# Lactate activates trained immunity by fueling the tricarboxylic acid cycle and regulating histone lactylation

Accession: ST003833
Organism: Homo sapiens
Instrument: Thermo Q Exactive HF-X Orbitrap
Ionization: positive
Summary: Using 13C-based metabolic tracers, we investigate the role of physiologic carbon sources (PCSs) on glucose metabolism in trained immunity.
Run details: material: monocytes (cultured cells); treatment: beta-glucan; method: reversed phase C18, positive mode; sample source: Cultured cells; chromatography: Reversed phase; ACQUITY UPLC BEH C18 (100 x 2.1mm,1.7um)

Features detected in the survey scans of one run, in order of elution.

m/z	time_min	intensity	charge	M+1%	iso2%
487.213	0.58	2.1e4	-	-	-
627.199	0.58	1.6e4	-	-	-
555.950	0.58	1.4e5	-	-	-
611.045	0.58	2.7e4	-	-	-
507.007	0.61	7.9e4	-	-	-
592.984	0.63	9.5e4	-	-	-
608.958	0.63	6.8e4	-	-	-
467.971	0.63	6.8e4	-	-	-
470.886	0.63	5.3e4	-	-	-
405.996	0.65	1.7e5	-	-	-
424.007	0.65	1.6e5	-	-	-
568.031	0.65	1.6e5	-	-	-
408.033	0.65	1.5e5	-	-	-
571.003	0.65	1.2e5	-	-	-
643.006	0.65	1.2e5	-	-	-
610.041	0.65	1.1e5	-	-	-
408.951	0.65	1.0e5	-	-	-
419.087	0.65	9.9e4	-	-	-
576.059	0.65	9.8e4	-	-	-
480.972	0.65	8.6e4	-	-	-
597.072	0.65	7.0e4	-	-	-
392.977	0.65	6.2e4	-	-	-
523.066	0.65	5.2e4	-	-	-
549.022	0.65	4.9e4	-	-	-
476.000	0.65	4.4e4	-	-	-
476.161	0.68	4.7e4	-	-	-
415.979	0.68	4.6e4	-	-	-
468.138	0.68	3.2e4	-	-	-
450.127	0.68	3.0e4	-	-	-
428.063	0.68	2.8e4	-	-	-
552.994	0.68	1.8e4	-	-	-
408.992	0.71	1.4e5	-	-	-
564.036	0.71	1.4e5	-	-	-
606.110	0.71	1.4e5	-	-	-
424.966	0.71	1.1e5	-	-	-
549.981	0.71	1.1e5	-	-	-
401.123	0.71	1.0e5	-	-	-
463.045	0.71	9.5e4	-	-	-
401.924	0.71	9.2e4	-	-	-
504.099	0.71	9.2e4	-	-	-
402.021	0.71	8.2e4	-	-	-
580.010	0.71	7.8e4	-	-	-
439.020	0.71	7.5e4	-	-	-
398.050	0.71	6.1e4	-	-	-
588.060	0.71	5.9e4	-	-	-
476.978	0.71	5.4e4	-	-	-
511.127	0.71	5.3e4	-	-	-
493.056	0.71	5.2e4	-	-	-
495.067	0.71	4.7e4	-	-	-
544.051	0.71	4.5e4	-	-	-
461.004	0.71	4.5e4	-	-	-
646.898	0.71	3.2e4	-	-	-
564.895	0.71	2.6e4	-	-	-
521.884	0.71	2.3e4	-	-	-
439.880	0.71	2.1e4	-	-	-
427.077	0.71	2.0e4	-	-	-
642.968	0.71	1.6e4	-	-	-
499.902	0.74	1.0e5	-	-	-
427.108	0.74	9.2e4	-	-	-
442.111	0.74	8.9e4	-	-	-
425.044	0.74	4.2e4	-	-	-
597.879	0.74	3.9e4	-	-	-
537.858	0.74	3.1e4	-	-	-
510.820	0.74	2.6e4	-	-	-
494.846	0.74	2.0e4	-	-	-
412.842	0.74	2.0e4	-	-	-
439.897	0.74	1.5e4	-	-	-
472.864	0.77	1.1e5	1	15	-
445.826	0.77	6.1e4	-	-	-
489.941	0.77	3.6e4	-	-	-
443.910	0.77	3.2e4	-	-	-
416.872	0.77	1.5e4	-	-	-
570.840	0.77	1.5e4	-	-	-
413.851	0.77	1.0e4	-	-	-
435.865	0.79	6.3e4	-	-	-
462.903	0.79	6.0e4	1	6	-
402.932	0.79	5.2e4	-	-	-
457.899	0.79	1.8e4	-	-	-
560.880	0.79	1.4e4	-	-	-
429.935	0.79	1.3e4	-	-	-
587.917	0.79	1.1e4	-	-	-
488.919	0.79	9.3e3	-	-	-
508.980	0.80	2.4e4	1	20	-
395.967	0.80	1.4e4	-	-	-
508.909	0.80	1.3e4	-	-	-
411.925	0.80	1.1e4	-	-	-
410.931	0.82	2.7e4	-	-	-
471.024	0.82	9.6e4	1	12	4
443.986	0.82	3.6e4	1	12	-
437.881	0.82	2.8e4	-	-	-
474.032	0.82	2.6e4	-	-	-
596.038	0.82	2.5e4	1	15	-
431.995	0.82	2.3e4	1	41	-
481.871	0.82	1.9e4	-	-	-
476.027	0.82	1.3e4	-	-	-
482.047	0.82	1.2e4	-	-	-
427.920	0.84	1.6e4	-	-	-
529.972	0.84	1.6e4	-	-	-
492.973	0.84	1.6e4	-	-	-
464.081	0.84	1.5e4	-	-	-
405.965	0.84	1.4e4	-	-	-
502.934	0.84	1.1e4	-	-	-
599.071	0.84	1.3e4	1	27	-
441.002	0.84	1.2e4	1	22	-
404.957	0.86	5.1e4	-	-	-
507.131	0.86	2.6e4	1	18	-
620.099	0.86	1.2e4	-	-	-
497.154	0.88	1.6e4	-	-	-
562.094	0.88	1.4e5	1	17	4
397.012	0.88	7.1e4	1	11	6
487.178	0.89	1.3e4	1	16	-
604.104	0.91	3.0e4	1	26	-
498.958	0.91	9.7e3	-	-	-
455.018	0.93	1.8e4	-	-	-
514.001	0.94	1.0e4	-	-	-
443.078	0.97	5.2e4	1	18	9
528.079	0.97	2.0e4	-	-	-
598.927	0.97	1.5e4	-	-	-
549.099	0.98	1.6e4	1	20	-
633.963	0.98	1.1e4	-	-	-
428.036	0.99	1.7e5	1	11	3
602.116	0.99	7.9e4	-	-	-
409.955	0.99	2.8e4	-	-	-
441.110	0.99	2.6e4	-	-	-
535.047	0.99	2.3e4	1	15	-
560.105	0.99	1.6e4	1	18	-
490.002	0.99	1.5e4	-	-	-
415.000	0.99	9.5e3	2	33	-
589.974	1.00	1.2e5	1	16	6
402.010	1.00	7.6e4	1	17	-
569.993	1.00	6.3e4	1	39	-
597.919	1.00	6.0e4	-	-	-
500.950	1.00	5.7e4	1	10	17
517.953	1.00	4.4e4	-	-	-
587.958	1.00	4.3e4	1	15	-
495.005	1.00	3.5e4	1	13	40
526.980	1.00	3.3e4	1	25	-
553.076	1.00	3.1e4	1	20	-
517.082	1.00	3.0e4	1	20	-
477.032	1.00	2.7e4	-	-	-
570.979	1.00	2.6e4	1	16	-
518.961	1.00	2.6e4	-	-	-
484.977	1.00	2.0e4	-	-	-
447.971	1.00	1.9e4	1	46	-
465.981	1.00	1.6e4	1	28	-
549.533	1.00	1.6e4	2	35	-
392.111	1.00	1.5e4	-	-	-
561.020	1.00	1.5e4	-	-	-
499.942	1.00	1.5e4	-	-	-
405.018	1.00	1.3e4	1	15	45
446.012	1.00	1.1e4	1	18	-
507.008	1.00	1.0e4	1	34	-
396.054	1.00	1.0e4	-	-	-
448.007	1.00	1.5e5	1	13	2
466.018	1.00	3.4e4	1	18	-
510.008	1.00	2.9e4	1	15	13
433.991	1.00	1.8e4	-	-	-
542.068	1.00	1.7e4	1	22	-
392.148	1.00	1.4e4	1	22	-
598.521	1.00	1.2e4	-	-	-
403.980	1.00	1.1e4	-	-	-
613.973	1.00	1.0e4	1	32	-
463.043	1.00	1.0e4	-	-	-
511.107	1.00	9.1e3	-	-	-
498.105	1.01	2.6e4	1	19	-
481.054	1.01	2.2e4	1	14	-
636.988	1.01	1.8e4	1	18	25
639.128	1.01	1.6e4	-	-	-
481.123	1.01	1.2e4	1	26	-
632.145	1.01	1.0e4	1	21	-
539.034	1.01	9.7e3	-	-	-
485.092	1.02	4.6e4	1	17	-
628.035	1.02	3.2e4	1	19	-
635.980	1.02	2.5e4	-	-	-
555.006	1.02	2.1e4	1	47	34
530.128	1.02	1.6e4	1	24	-
392.077	1.02	1.5e4	-	-	-
539.012	1.02	1.4e4	1	17	45
550.003	1.02	9.9e3	-	-	-
557.021	1.02	9.2e3	-	-	-
644.030	1.03	1.1e4	-	-	-
523.039	1.03	9.9e3	-	-	-
439.967	1.05	1.6e4	1	41	-
424.980	1.05	1.3e4	-	-	-
405.126	1.05	1.1e4	1	33	-
521.949	1.05	9.2e3	1	38	-
405.208	1.06	3.0e4	1	16	-
434.025	1.07	1.2e4	-	-	-
420.998	1.07	1.0e4	-	-	-
404.174	1.09	1.6e4	1	19	-
393.960	1.10	6.7e4	-	-	-
448.017	1.10	3.7e4	1	13	-
553.998	1.10	1.0e4	-	-	-
427.108	1.10	1.9e4	1	16	-
391.944	1.11	2.5e4	-	-	-
411.994	1.11	2.3e4	-	-	-
472.156	1.11	1.7e4	1	20	-
491.938	1.11	9.2e3	-	-	-
473.972	1.12	3.1e4	1	11	-
495.054	1.12	1.3e4	1	15	-
456.970	1.12	3.1e4	1	14	35
499.882	1.12	1.6e4	-	-	-
402.913	1.12	1.6e4	-	-	-
440.997	1.12	1.5e4	-	-	-
511.027	1.12	1.4e4	-	-	-
607.996	1.12	1.4e4	1	20	-
428.943	1.12	1.2e4	-	-	-
391.014	1.12	1.1e4	1	19	32
489.921	1.12	1.1e4	-	-	-
476.012	1.12	1.0e4	-	-	-
553.939	1.13	3.1e4	1	10	-
455.962	1.13	2.8e4	-	-	-
631.122	1.13	2.6e4	1	20	-
403.990	1.13	2.6e4	1	9	-
510.019	1.13	2.4e4	-	-	-
492.241	1.13	2.3e4	1	18	-
559.150	1.13	1.4e4	-	-	-
401.905	1.13	1.2e4	-	-	-
445.826	1.13	1.0e4	-	-	-
424.101	1.14	6.8e4	1	16	4
462.032	1.14	1.8e4	-	-	-
394.089	1.14	1.0e4	-	-	-
432.971	1.14	1.0e4	-	-	-
473.996	1.15	1.9e4	1	18	-
431.078	1.15	9.7e3	-	-	-
407.976	1.15	9.3e3	-	-	-
397.084	1.17	2.0e4	1	20	-
395.964	1.22	1.5e4	-	-	-
493.942	1.22	9.2e3	1	21	-
538.127	1.25	3.9e4	-	-	-
526.953	1.25	1.8e4	-	-	-
484.116	1.26	1.2e5	1	16	10
409.084	1.26	4.6e4	1	16	12
450.161	1.26	4.0e4	1	21	5
405.009	1.35	2.9e4	-	-	-
498.102	1.55	2.7e4	-	-	-
397.123	1.55	1.6e4	1	17	-
617.105	1.65	1.3e4	1	27	-
455.089	1.73	2.3e4	1	14	-
536.185	1.82	1.0e4	-	-	-
483.219	1.83	2.0e4	1	24	-
563.164	1.83	9.4e3	-	-	-
432.154	1.85	9.9e3	1	25	-
566.033	1.86	1.1e4	-	-	-
537.188	1.92	1.8e4	-	-	-
401.034	1.94	4.5e4	-	-	-
537.149	1.94	3.0e4	-	-	-
454.041	1.94	1.5e4	-	-	-
564.128	1.94	1.4e4	2	48	-
537.137	1.94	1.3e4	1	26	-
445.182	1.95	8.6e4	-	-	-
552.179	1.95	7.6e4	1	21	4
401.129	1.95	4.1e4	1	19	-
414.010	1.95	3.7e4	1	14	4
468.057	1.95	2.1e4	-	-	-
422.101	1.95	1.8e4	2	36	-
591.084	1.95	1.8e4	-	-	-
617.134	1.95	1.7e4	1	28	-
405.126	1.95	1.6e4	1	16	-
597.147	1.95	1.1e4	-	-	-
444.020	1.95	9.5e3	-	-	-
530.938	1.95	9.2e3	1	16	-
431.087	1.96	1.8e4	2	42	-
556.141	1.96	1.5e4	2	47	-
514.063	1.96	1.3e4	-	-	-
419.976	1.96	5.0e4	-	-	-
608.090	1.96	4.6e4	1	23	5
398.035	1.96	2.1e4	1	16	-
430.087	1.96	2.1e4	2	36	-
536.323	1.96	1.1e4	1	26	-
420.984	1.96	1.1e4	-	-	-
568.164	1.97	1.5e5	1	21	5
590.079	1.97	6.8e4	-	-	-
636.084	1.97	5.1e4	1	35	-
575.124	1.97	3.1e4	-	-	-
418.041	1.97	2.1e4	-	-	-
446.186	1.97	1.8e4	1	16	29
619.082	1.97	1.8e4	1	29	76
627.063	1.97	1.3e4	-	-	-
565.128	1.97	1.2e4	1	48	-
410.015	1.97	1.2e4	-	-	-
498.140	1.97	1.2e4	-	-	-
599.090	1.97	1.1e4	-	-	-
626.055	1.97	1.0e4	-	-	-
486.067	1.97	1.0e4	-	-	-
499.053	2.13	2.1e4	-	-	-
466.112	2.18	1.2e4	-	-	-
450.972	2.23	3.3e4	1	41	6
501.949	2.23	1.3e4	1	13	-
443.027	2.23	1.2e4	-	-	-
399.000	2.23	1.5e5	1	11	2
599.161	2.23	4.3e4	1	22	5
548.949	2.23	1.0e4	1	14	-
410.166	2.23	9.7e3	1	19	-
397.005	2.23	9.5e3	1	14	-
431.140	2.28	4.1e4	1	17	-
420.106	2.35	1.1e4	1	19	-
469.105	2.38	1.4e4	1	19	-
398.068	2.39	2.8e4	1	13	8
480.128	2.42	2.1e4	-	-	-
588.109	2.43	1.5e5	-	-	-
422.122	2.43	3.9e4	1	17	-
589.113	2.45	3.0e4	-	-	-
542.068	2.46	9.9e3	1	20	-
416.025	2.47	1.9e4	1	15	-
414.152	2.48	2.0e4	1	15	-
501.266	2.51	1.0e4	1	23	10
408.105	2.55	4.4e4	1	17	3
522.139	2.55	1.0e4	1	23	-
550.118	2.58	1.7e4	1	25	-
478.107	2.61	7.0e4	1	15	11
407.088	2.62	2.8e4	1	12	6
499.116	2.64	4.8e4	1	20	8
401.214	2.65	2.4e4	1	13	-
590.124	2.66	1.3e4	1	19	11
462.102	2.67	3.7e4	1	16	4
573.145	2.67	1.4e4	1	23	-
488.235	2.67	3.9e4	1	25	-
439.596	2.68	1.8e4	2	36	-
425.195	2.69	9.1e3	2	35	-
466.148	2.72	1.0e4	1	22	-
549.156	2.72	2.9e4	1	31	5
401.068	2.76	2.8e4	1	15	10
462.101	2.77	1.5e4	1	20	-
459.599	2.77	1.4e4	2	46	-
464.133	2.79	2.2e4	1	20	9
424.182	2.79	2.2e4	1	23	-
574.129	2.80	3.1e4	1	22	5
425.115	2.80	2.8e4	1	16	12
439.211	2.80	1.2e4	2	47	-
590.124	2.82	1.2e4	1	22	-
451.602	2.83	1.2e4	2	42	-
568.137	2.84	1.9e4	1	18	7
474.735	2.84	1.1e4	2	53	-
471.605	2.84	1.6e4	2	40	-
452.133	2.84	1.6e4	-	-	-
398.215	2.85	1.9e4	2	38	-
436.138	2.87	5.0e4	1	19	4
589.282	2.87	1.6e4	1	26	-
405.069	2.87	1.3e4	1	23	-
434.123	2.87	1.2e4	1	28	-
566.764	2.87	1.1e4	2	45	-
463.607	2.87	9.3e3	2	29	-
513.095	2.88	9.6e4	1	17	8
492.164	2.88	1.6e4	1	25	-
437.219	2.90	2.3e4	2	42	-
493.107	2.90	1.6e4	1	19	-
434.116	2.90	1.6e4	1	14	-
480.164	2.91	1.5e4	1	23	-
452.094	2.92	1.6e4	2	41	-
531.241	2.92	1.3e4	1	23	-
423.223	2.94	3.8e4	1	25	-
483.121	2.94	1.0e5	1	17	9
442.184	2.94	9.6e3	3	64	-
481.105	2.95	1.7e4	1	16	12
568.137	2.95	1.6e4	1	26	9
550.127	2.95	1.2e4	1	28	-
552.143	2.95	9.9e3	-	-	-
395.155	2.95	9.1e3	1	19	-
406.710	2.96	1.0e4	2	70	-
415.145	2.96	9.5e3	1	22	-
405.158	2.97	1.7e4	1	29	-
507.219	2.99	9.7e3	1	31	-
412.171	2.99	1.0e4	1	24	-
572.515	3.01	1.3e4	2	57	-
572.766	3.01	1.4e4	-	-	-
487.287	3.01	1.2e4	1	25	-
413.687	3.02	2.4e4	2	37	-
458.170	3.03	1.1e4	1	18	-
420.142	3.03	9.9e3	1	14	-
428.167	3.03	9.5e3	1	18	-
395.228	3.05	1.7e4	1	24	-
415.218	3.05	1.1e4	1	24	-
407.228	3.06	1.1e4	1	24	-
553.261	3.06	1.0e4	1	26	-
494.732	3.07	1.1e4	2	41	-
419.138	3.07	1.9e4	-	-	-
424.174	3.08	1.6e4	1	20	-
459.185	3.08	1.6e4	-	-	-
438.153	3.08	1.4e4	1	23	-
413.191	3.08	1.2e4	1	20	-
432.208	3.08	1.1e4	1	18	21
422.158	3.09	1.3e5	1	18	5
463.186	3.09	2.7e4	1	24	-
460.194	3.09	2.5e4	1	46	13
643.027	3.09	1.1e4	1	52	-
393.721	3.09	1.1e4	2	44	-
574.054	3.09	1.0e4	1	29	-
581.027	3.09	1.0e4	1	39	27
530.287	3.09	9.9e3	2	51	-
461.210	3.10	1.6e5	1	19	3
445.236	3.10	1.1e5	1	18	3
495.148	3.10	7.7e4	1	17	37
477.175	3.10	5.2e4	1	18	4
490.144	3.10	2.4e4	1	12	36
504.140	3.10	2.0e4	1	24	-
545.051	3.10	1.4e4	1	55	-
514.122	3.10	1.0e4	-	-	-
398.043	3.10	1.0e4	1	23	-
406.752	3.10	9.7e3	2	55	-
